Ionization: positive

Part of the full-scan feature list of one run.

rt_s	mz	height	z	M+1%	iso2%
270	801.206	5.6e1	-	-	-
270	484.228	1.6e1	-	-	-
271	777.064	2.5e1	-	-	-
271	577.155	2.4e1	-	-	-
272	715.127	4.6e1	-	-	-
272	332.211	3.8e1	-	-	-
272	581.163	9.1e0	-	-	-
273	594.138	1.6e1	-	-	-
273	130.962	4.4e1	-	-	-
274	611.149	2.1e1	-	-	-
274	711.144	1.2e1	-	-	-
274	758.185	5.8e1	1	31	-
274	789.208	2.1e1	-	-	-
276	113.962	5.5e1	-	-	-
276	145.928	1.7e1	-	-	-
277	461.761	3.2e1	-	-	-
277	114.969	1.2e1	-	-	-
277	112.955	1.4e1	-	-	-
278	186.953	3.8e1	-	-	-
278	370.232	2.2e1	-	-	-
278	554.209	1.8e1	-	-	-
279	437.985	2.1e1	-	-	-
279	137.059	2.8e1	-	-	-
279	316.060	1.7e1	-	-	-
280	609.175	4.7e1	-	-	-
280	521.179	3.3e1	-	-	-
280	145.925	1.2e1	-	-	-
281	112.013	1.3e1	-	-	-
281	540.225	2.7e1	-	-	-
281	157.999	2.2e1	-	-	-
281	707.210	1.1e1	-	-	-
281	615.013	1.0e1	-	-	-
282	165.053	3.6e1	-	-	-
283	169.969	1.5e1	-	-	-
285	736.368	2.2e1	-	-	-
285	596.153	1.6e1	-	-	-
285	241.879	9.1e0	-	-	-
285	595.158	4.3e1	-	-	-
285	111.016	3.7e1	-	-	-
286	111.981	2.0e1	-	-	-
